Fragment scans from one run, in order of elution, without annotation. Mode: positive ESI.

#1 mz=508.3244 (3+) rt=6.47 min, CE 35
Peak m/z;rel. int.
133.085;96
160.583;13
173.459;100
177.111;59
177.613;13
197.863;12
199.124;36
221.137;37
239.148;13
283.174;14
295.188;14
298.692;14
310.146;12
414.447;15
491.430;38
730.056;14
1138.006;14
1314.831;15

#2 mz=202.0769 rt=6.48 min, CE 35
Peak m/z;rel. int.
66.002;3
73.935;3
95.025;3
102.091;4
202.077;100

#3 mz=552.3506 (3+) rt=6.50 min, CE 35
Peak m/z;rel. int.
147.343;20
147.352;24
147.362;27
147.371;21
147.379;21
173.459;35
177.111;100
199.125;23
221.138;54
243.150;20
264.591;19
285.154;30
346.227;20
535.455;64
540.611;22
1125.547;19
1401.535;21
1451.350;20

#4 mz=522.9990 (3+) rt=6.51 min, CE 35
Peak m/z;rel. int.
133.085;57
134.089;6
144.607;6
150.026;6
157.004;7
173.462;100
177.111;40
177.119;9
199.124;16
221.138;24
228.133;21
228.903;8
243.150;11
318.721;7
457.957;8
551.707;7
819.385;8

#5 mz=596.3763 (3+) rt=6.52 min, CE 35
Peak m/z;rel. int.
156.247;17
171.545;18
173.462;55
177.111;100
185.663;19
199.124;47
201.680;19
221.138;42
225.757;18
234.563;18
243.150;24
397.243;30
411.880;23
579.480;40
811.759;19
1000.338;26
1346.428;23
1576.243;23

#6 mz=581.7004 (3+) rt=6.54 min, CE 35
Peak m/z;rel. int.
142.835;5
147.818;7
155.098;7
172.465;7
173.462;100
177.111;26
221.137;11
265.163;11
282.278;11
336.389;8
383.650;8
396.413;8
398.366;8
537.532;20
779.571;8
797.994;8
1181.565;10
1534.048;9

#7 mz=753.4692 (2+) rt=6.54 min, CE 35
Peak m/z;rel. int.
133.085;59
145.687;11
156.002;9
156.079;11
172.806;9
173.454;24
173.463;100
177.111;26
190.934;10
194.533;11
216.924;9
221.137;16
265.163;11
367.144;10
385.729;11
444.464;12
460.737;13
489.369;12

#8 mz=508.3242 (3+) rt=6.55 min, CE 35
Peak m/z;rel. int.
133.085;100
147.344;16
147.352;16
147.362;16
147.371;12
147.381;13
173.458;22
177.111;57
214.253;14
221.137;24
314.371;13
336.411;11
359.972;11
372.550;13
491.429;51
588.354;12
898.424;14
938.768;11

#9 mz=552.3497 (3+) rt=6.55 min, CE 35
Peak m/z;rel. int.
173.455;37
173.464;100
175.776;13
177.111;72
194.176;13
199.124;39
221.137;35
238.911;15
243.151;16
249.704;16
283.175;19
296.121;14
535.454;52
645.458;17
645.566;16
645.624;17
784.484;18
905.811;19

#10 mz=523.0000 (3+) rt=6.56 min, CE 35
Peak m/z;rel. int.
133.085;100
134.088;12
155.098;12
173.456;57
173.466;36
175.096;16
175.287;11
177.111;60
199.124;20
221.138;23
221.640;13
312.949;11
321.478;11
388.275;11
444.676;12
586.822;12
599.725;14
1340.354;13

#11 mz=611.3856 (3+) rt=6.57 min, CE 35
Peak m/z;rel. int.
155.098;17
173.458;100
173.467;26
177.111;53
221.137;18
249.061;16
265.163;17
265.523;15
306.054;16
463.185;16
566.567;31
570.711;29
574.280;16
792.783;16
870.101;16
1090.060;16
1111.698;18
1221.468;15

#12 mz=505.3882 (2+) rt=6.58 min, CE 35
Peak m/z;rel. int.
133.085;100
137.362;17
147.342;16
147.352;32
147.361;34
147.370;23
173.463;27
177.111;41
195.516;20
217.077;18
221.137;36
233.740;20
283.643;19
355.789;24
365.252;22
378.089;17
438.759;18
569.161;20

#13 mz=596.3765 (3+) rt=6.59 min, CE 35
Peak m/z;rel. int.
147.334;29
147.342;32
147.351;40
147.359;49
147.367;35
147.376;32
173.462;44
177.111;96
199.124;33
221.137;24
579.481;100
701.925;24
712.834;24
787.979;32
827.452;24
892.156;24
994.329;24
1372.729;27

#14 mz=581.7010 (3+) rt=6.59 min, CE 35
Peak m/z;rel. int.
145.687;9
155.445;9
173.460;100
177.111;31
215.922;9
221.137;25
235.352;9
243.150;14
253.746;9
270.838;10
282.277;16
459.105;11
537.533;18
665.494;12
939.514;12
1005.869;12
1611.349;11

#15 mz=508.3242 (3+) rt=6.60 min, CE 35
Peak m/z;rel. int.
133.085;84
151.502;8
169.480;10
170.668;8
173.459;100
173.496;8
177.111;39
221.137;11
246.531;8
281.440;8
351.969;9
359.482;9
491.429;26
616.446;10
628.938;11
810.481;9
1322.745;9
1409.424;10

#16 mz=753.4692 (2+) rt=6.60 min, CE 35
Peak m/z;rel. int.
133.085;100
134.089;11
156.706;11
173.457;13
177.111;37
199.124;20
199.628;10
221.138;35
248.827;10
353.930;11
509.659;11
524.345;11
609.418;11
745.460;16
753.473;15
885.478;12
937.408;13
1225.761;15

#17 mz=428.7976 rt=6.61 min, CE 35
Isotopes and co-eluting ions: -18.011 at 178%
Peak m/z;rel. int.
100.418;15
105.558;17
119.433;15
138.585;14
146.269;16
150.274;18
173.460;100
207.012;15
216.695;16
382.728;15
413.212;14

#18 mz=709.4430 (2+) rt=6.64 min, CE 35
Peak m/z;rel. int.
133.085;100
147.328;15
147.354;22
147.365;24
173.459;35
177.111;20
221.137;30
234.604;16
291.500;16
434.285;18
439.201;21
496.268;20
556.512;18
614.893;18
664.455;28
709.451;23
832.538;17
1134.244;19

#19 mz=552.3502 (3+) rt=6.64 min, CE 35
Peak m/z;rel. int.
168.106;11
173.459;100
177.111;33
199.124;23
200.008;10
221.137;21
221.639;15
245.712;10
280.077;11
310.720;11
478.827;16
496.838;14
524.837;16
535.456;28
542.333;11
592.813;12
612.483;14
1218.704;13

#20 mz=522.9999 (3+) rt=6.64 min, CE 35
Peak m/z;rel. int.
133.085;100
147.349;17
147.358;26
147.367;23
147.376;14
173.457;14
173.464;22
177.111;50
199.124;16
221.137;26
331.844;15
474.301;20
809.877;13
837.484;14
843.651;14
1246.064;14
1513.252;14
1564.385;13

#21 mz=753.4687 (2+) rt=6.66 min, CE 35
Peak m/z;rel. int.
133.085;100
160.088;14
173.456;90
173.465;93
175.495;14
177.111;33
185.239;12
220.548;14
221.137;26
221.479;12
224.418;13
226.336;15
227.248;12
331.919;13
390.230;16
397.243;18
428.519;17
618.301;16

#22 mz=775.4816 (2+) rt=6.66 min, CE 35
Peak m/z;rel. int.
133.085;92
158.511;13
173.462;100
177.111;43
199.124;22
221.137;35
244.240;15
247.203;16
284.847;19
382.355;17
636.279;17
692.408;16
767.471;21
823.443;18

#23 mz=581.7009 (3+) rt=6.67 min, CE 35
Peak m/z;rel. int.
147.339;29
147.347;33
147.356;49
147.364;47
147.372;36
173.463;32
177.111;69
221.138;100
282.278;43
283.174;32
369.165;31
384.224;32
515.988;34
537.532;75
887.298;28
995.058;29
1478.487;33
1484.898;30

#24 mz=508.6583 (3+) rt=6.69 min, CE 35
Peak m/z;rel. int.
133.085;100
172.529;15
173.458;39
177.111;71
207.958;15
209.794;17
218.283;15
221.137;24
224.598;14
236.685;18
243.151;16
251.663;16
365.887;17
374.856;18
381.002;19
490.702;16
491.430;24
912.304;19

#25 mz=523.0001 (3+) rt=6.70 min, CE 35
Peak m/z;rel. int.
133.085;100
173.456;89
173.466;68
177.111;64
199.124;25
221.137;48
226.966;17
243.150;24
245.112;17
306.829;17
326.807;16
408.251;18
511.836;18
635.376;18
659.820;21
681.199;18
771.620;20
1079.774;20

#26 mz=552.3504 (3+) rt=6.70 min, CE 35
Peak m/z;rel. int.
147.346;26
147.354;41
147.363;37
147.372;25
149.158;20
159.901;21
173.456;24
173.463;28
177.111;100
221.137;58
244.050;22
401.004;23
535.454;51
649.127;25
1101.803;26
1278.679;25
1425.991;27
1572.518;25

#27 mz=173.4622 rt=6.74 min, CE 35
Peak m/z;rel. int.
50.022;27
57.843;32
113.972;32
169.364;30
173.461;100

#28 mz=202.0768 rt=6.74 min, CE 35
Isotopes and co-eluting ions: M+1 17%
Peak m/z;rel. int.
96.079;3
102.091;5
114.956;6
148.118;3
202.077;100

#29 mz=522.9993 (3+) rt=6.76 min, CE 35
Peak m/z;rel. int.
133.085;99
171.882;13
173.459;100
173.469;27
177.111;36
199.125;23
221.137;33
225.055;14
247.091;14
261.616;13
279.437;14
296.124;17
339.482;15
534.680;14
908.137;15
1153.261;15
1218.847;18
1566.945;16

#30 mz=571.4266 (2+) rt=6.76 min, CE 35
Peak m/z;rel. int.
133.085;100
147.326;22
147.344;36
147.355;23
147.364;36
147.374;28
173.459;41
177.111;60
178.641;26
186.352;20
195.914;24
212.715;24
229.260;24
428.759;31
554.239;31
775.725;28
806.302;26
1061.953;29

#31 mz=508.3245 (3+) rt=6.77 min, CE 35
Peak m/z;rel. int.
131.070;15
133.085;74
150.677;14
153.206;12
163.130;11
170.763;13
173.463;100
177.111;40
204.694;12
221.137;31
307.678;14
396.116;16
491.430;45
869.367;18
896.437;18
1068.768;18

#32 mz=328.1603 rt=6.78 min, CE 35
Peak m/z;rel. int.
70.065;88
75.026;77
89.059;100
93.036;84
142.161;62
277.760;55
286.100;50
314.181;55

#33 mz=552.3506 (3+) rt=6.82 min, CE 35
Peak m/z;rel. int.
173.456;33
173.463;46
177.111;100
199.124;27
221.138;69
319.213;28
376.127;29
535.454;72
618.896;27
662.656;28
675.218;27
774.516;27
845.227;30
972.981;33
992.229;28
1018.096;31
1095.774;27
1414.069;28

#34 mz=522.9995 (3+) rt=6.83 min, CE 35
Peak m/z;rel. int.
133.085;80
173.457;100
173.466;70
177.111;58
191.685;17
213.152;17
221.137;41
286.369;19
295.927;16
320.845;17
331.841;18
335.364;18
479.677;18
1088.206;19
1117.613;20
1332.021;22
1454.517;20
1545.943;19

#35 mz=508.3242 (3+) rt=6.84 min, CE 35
Peak m/z;rel. int.
133.085;88
148.046;14
173.455;62
173.465;100
177.111;32
221.137;37
265.163;18
296.949;15
313.665;14
396.952;16
414.160;15
478.736;16
491.428;39
498.992;15
572.936;16
675.032;19
901.790;16
1307.516;19

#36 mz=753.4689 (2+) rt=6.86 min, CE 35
Peak m/z;rel. int.
133.085;100
142.149;22
173.454;24
173.462;71
177.111;61
199.123;30
202.292;23
221.137;38
228.730;21
244.230;22
251.236;22
254.149;23
270.122;22
389.580;24
404.244;24
721.435;32
1049.643;26
1287.145;25

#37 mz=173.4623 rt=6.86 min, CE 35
Peak m/z;rel. int.
57.054;83
87.000;81
126.946;82
136.910;100
148.964;83

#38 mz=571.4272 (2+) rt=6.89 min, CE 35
Peak m/z;rel. int.
133.085;100
147.348;29
147.357;50
147.368;28
147.376;27
147.386;23
173.459;47
177.112;40
282.268;26
305.092;24
344.649;30
402.533;26
543.724;28
646.614;23
740.460;33
782.202;32
1012.650;30
1089.128;24

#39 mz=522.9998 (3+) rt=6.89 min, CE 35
Peak m/z;rel. int.
133.085;96
133.502;10
141.194;12
155.099;15
168.853;15
173.453;32
173.464;100
177.112;61
185.784;13
199.124;46
221.138;26
243.149;17
330.844;23
385.317;17
418.111;15
540.859;17
718.414;17
745.087;15

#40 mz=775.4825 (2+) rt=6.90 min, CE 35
Peak m/z;rel. int.
133.085;100
147.331;24
147.338;36
147.348;33
147.357;39
147.367;39
147.376;23
152.016;29
173.459;43
173.466;22
177.111;58
193.253;21
239.511;24
482.385;26
729.264;26
775.481;32
836.095;27
1536.401;27

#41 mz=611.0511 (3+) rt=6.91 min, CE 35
Peak m/z;rel. int.
147.348;47
147.357;62
147.365;60
147.375;39
147.383;35
173.458;61
173.465;42
334.216;32
341.494;34
384.786;38
414.716;38
442.736;65
490.533;37
496.711;56
565.771;35
570.711;100
800.596;42
1746.889;45

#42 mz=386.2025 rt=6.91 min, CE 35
Peak m/z;rel. int.
75.579;70
79.166;64
80.164;61
84.804;52
88.505;57
93.323;67
94.519;69
95.681;67
112.475;60
134.092;67
173.457;98
173.464;100
217.476;68
275.449;61
286.118;60

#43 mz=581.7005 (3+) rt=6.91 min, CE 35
Peak m/z;rel. int.
147.350;48
147.358;68
147.366;54
147.375;49
173.456;45
173.464;71
177.111;100
202.260;37
221.137;64
282.278;99
285.786;41
299.305;49
464.862;36
537.533;76
639.151;45
838.376;52
1048.037;39
1386.390;36

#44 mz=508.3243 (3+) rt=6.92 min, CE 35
Peak m/z;rel. int.
133.085;100
147.338;17
147.348;18
147.357;40
147.365;27
147.375;18
173.460;35
177.111;31
199.125;18
214.459;16
220.173;19
221.137;53
236.107;18
293.477;16
293.837;20
491.428;49
625.447;19
874.234;18

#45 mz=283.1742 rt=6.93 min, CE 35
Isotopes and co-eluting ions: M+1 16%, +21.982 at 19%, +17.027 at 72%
Peak m/z;rel. int.
70.065;50
72.080;90
86.060;44
89.059;75
125.070;55
128.081;49
129.102;50
130.860;36
133.085;89
141.837;42
149.080;41
153.065;38
224.138;64
233.887;38
239.148;100
247.986;36

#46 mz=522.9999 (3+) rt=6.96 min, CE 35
Peak m/z;rel. int.
133.085;53
161.755;9
173.463;100
177.111;32
208.145;12
211.673;12
221.137;18
222.012;13
236.130;12
255.603;11
259.286;10
263.640;13
312.401;12
328.210;12
336.246;12
830.208;15
1038.895;14
1490.473;15

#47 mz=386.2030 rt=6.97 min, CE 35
Peak m/z;rel. int.
87.044;39
100.117;28
131.081;100
325.309;36
325.329;43

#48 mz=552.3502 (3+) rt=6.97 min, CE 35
Peak m/z;rel. int.
143.453;21
165.188;23
173.458;54
173.465;26
175.737;23
177.111;100
199.125;28
229.543;25
285.111;29
410.528;29
535.453;41
562.049;25
776.203;32
1308.696;35
1353.944;30
1474.315;37

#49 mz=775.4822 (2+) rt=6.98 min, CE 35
Peak m/z;rel. int.
133.085;30
134.219;6
135.089;6
140.784;6
145.434;7
153.134;7
173.458;100
173.468;18
177.112;17
206.190;8
221.138;12
365.922;10
411.298;9
417.589;8
542.723;10
613.512;10
1067.645;9

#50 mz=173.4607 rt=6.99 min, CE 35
Peak m/z;rel. int.
54.933;84
92.039;100
114.156;80
141.827;73

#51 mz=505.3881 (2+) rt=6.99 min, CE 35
Peak m/z;rel. int.
120.075;18
133.085;67
173.457;100
173.466;56
177.111;38
181.424;19
187.821;18
242.068;20
263.252;23
266.896;20
287.549;21
307.174;22
362.221;34
552.180;19
576.635;26
621.783;24
823.989;20
990.031;23

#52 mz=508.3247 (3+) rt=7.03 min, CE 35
Peak m/z;rel. int.
131.070;14
131.135;13
133.085;100
137.961;15
139.221;17
173.459;61
177.111;63
185.358;20
221.138;42
225.605;18
247.324;16
446.768;19
491.427;44
1446.327;22

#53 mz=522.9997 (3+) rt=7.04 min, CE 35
Peak m/z;rel. int.
133.085;100
147.336;17
147.355;33
147.364;27
147.373;23
147.382;17
173.457;20
173.464;21
177.111;58
208.905;16
227.930;15
251.753;16
288.675;19
453.929;19
539.432;23
647.260;20
687.061;18
1201.506;19

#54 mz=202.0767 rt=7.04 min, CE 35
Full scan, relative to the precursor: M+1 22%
Peak m/z;rel. int.
114.956;5
132.966;4
159.882;4
181.984;4
202.077;100

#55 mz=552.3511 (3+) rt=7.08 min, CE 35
Peak m/z;rel. int.
138.263;26
147.336;34
147.345;51
147.354;54
147.364;52
147.372;27
147.381;36
173.462;67
177.111;95
221.138;45
242.150;37
375.347;44
422.402;33
477.282;33
535.455;100
572.567;30
630.647;34
872.550;37

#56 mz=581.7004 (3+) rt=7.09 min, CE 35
Peak m/z;rel. int.
173.456;100
173.466;92
177.112;31
221.137;31
282.279;22
283.826;28
351.824;19
353.437;23
456.075;19
481.712;24
537.533;39
543.511;25
575.111;25
628.409;23
714.646;22
1068.641;25
1363.551;24
1523.483;24

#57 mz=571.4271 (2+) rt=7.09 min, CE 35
Peak m/z;rel. int.
115.855;14
117.090;24
123.708;14
133.085;100
150.305;16
169.091;17
173.463;26
177.112;32
188.528;16
191.949;18
199.124;17
221.138;16
241.428;18
331.012;22
584.231;20
642.831;24
698.493;20
759.338;23

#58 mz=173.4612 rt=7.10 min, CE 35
Peak m/z;rel. int.
80.945;100
149.906;98
168.038;98

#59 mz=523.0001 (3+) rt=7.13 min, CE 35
Peak m/z;rel. int.
133.085;100
147.331;18
147.339;24
147.347;22
147.356;50
147.365;34
147.374;27
147.382;21
173.460;41
177.111;55
195.393;17
199.124;20
221.138;38
265.562;19
333.639;18
349.056;21
382.208;26
1031.616;22

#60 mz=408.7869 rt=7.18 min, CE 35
Peak m/z;rel. int.
77.001;57
80.935;59
89.059;100
94.056;59
133.086;50
152.904;50
195.121;99
209.977;54

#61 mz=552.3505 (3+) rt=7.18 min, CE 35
Peak m/z;rel. int.
173.066;13
173.458;100
177.111;40
199.125;12
221.137;18
315.477;15
325.384;16
343.179;15
408.566;14
466.225;18
535.455;43
624.004;16
818.260;18
1027.190;16

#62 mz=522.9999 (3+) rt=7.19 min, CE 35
Peak m/z;rel. int.
133.085;82
173.455;48
173.465;100
177.111;40
189.909;15
221.137;24
226.081;15
391.340;16
403.938;17
416.672;17
422.534;15
453.312;15
491.160;16
646.427;16
720.239;18
748.198;17
820.623;16
1129.523;18

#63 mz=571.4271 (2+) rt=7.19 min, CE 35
Peak m/z;rel. int.
133.085;100
134.646;17
168.806;17
173.463;62
174.159;21
177.112;54
213.879;26
215.188;19
221.138;19
258.004;20
281.212;20
336.584;20
344.267;23
439.287;20
703.463;23
873.836;22
1023.398;21
1056.161;24

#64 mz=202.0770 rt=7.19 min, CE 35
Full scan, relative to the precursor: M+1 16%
Peak m/z;rel. int.
102.091;4
109.842;3
114.956;5
132.966;3
133.991;3
202.077;100

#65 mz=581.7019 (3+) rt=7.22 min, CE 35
Peak m/z;rel. int.
144.868;18
149.426;17
153.710;17
173.456;97
173.466;100
184.018;19
212.336;22
243.143;27
440.525;25
466.231;24
1447.743;29
1540.163;27

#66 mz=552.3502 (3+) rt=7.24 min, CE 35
Peak m/z;rel. int.
147.341;46
147.351;51
147.360;98
147.368;47
170.056;34
173.463;63
173.893;35
201.857;34
221.137;99
243.021;35
296.048;42
342.268;36
368.973;42
405.497;43
423.611;42
535.454;100
570.607;38
730.245;41

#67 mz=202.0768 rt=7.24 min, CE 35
Peak m/z;rel. int.
102.090;3
114.955;6
197.803;3
202.077;100

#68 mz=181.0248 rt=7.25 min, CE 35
Peak m/z;rel. int.
62.929;16
79.955;15
80.876;2
83.978;2
97.966;4
104.950;5
121.977;15
122.961;19
124.157;2
129.134;2
139.987;100
149.983;4
163.003;13
163.999;2
181.025;23

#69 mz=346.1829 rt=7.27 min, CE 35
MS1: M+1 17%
Peak m/z;rel. int.
60.055;100
75.026;8
87.000;4
93.036;10
124.842;5
242.268;5
251.854;4
273.125;5
275.740;5
304.230;8

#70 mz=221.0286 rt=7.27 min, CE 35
Peak m/z;rel. int.
59.003;4
60.055;10
73.953;13
74.961;13
76.048;5
80.867;5
90.980;37
91.964;9
92.972;6
108.990;10
115.975;54
126.925;5
133.001;89
133.985;100
151.012;11
157.001;8
157.996;26
175.023;54

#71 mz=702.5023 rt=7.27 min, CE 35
Peak m/z;rel. int.
87.044;52
89.060;100
133.086;32
207.187;30
243.010;28
261.846;28
329.224;26
354.313;27
399.028;29
422.856;29
436.123;28
502.603;31
504.947;36
599.494;29
677.306;28

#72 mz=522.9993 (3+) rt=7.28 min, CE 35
Peak m/z;rel. int.
133.085;100
140.768;27
147.337;29
147.347;47
147.355;54
147.366;51
147.374;43
173.460;79
177.112;37
294.818;38
307.525;33
354.901;33
361.916;45
431.732;31
496.488;31
565.984;35
689.757;31
1480.546;37

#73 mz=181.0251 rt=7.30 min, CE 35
Peak m/z;rel. int.
62.929;16
79.955;20
97.011;4
97.965;6
122.961;28
139.987;100
145.977;8
158.184;4
163.003;32
181.025;19

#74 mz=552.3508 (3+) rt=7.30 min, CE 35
Peak m/z;rel. int.
153.273;11
173.460;100
177.111;14
209.310;11
221.137;14
291.183;11
463.351;12
476.831;11
483.261;12
535.454;18
669.770;13
745.719;12
807.613;13
915.134;13
1059.563;13
1108.236;14
1217.677;12
1410.901;12

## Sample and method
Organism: Homo sapiens
Acquired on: Obitrap ID-X Tribrid
Run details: method: HILIC, positive ESI, metabolomics; time: 834 days post-mortem; material: tibial bone; clinical group: deceased body donor; decomposition stage: Skeletonised
Project: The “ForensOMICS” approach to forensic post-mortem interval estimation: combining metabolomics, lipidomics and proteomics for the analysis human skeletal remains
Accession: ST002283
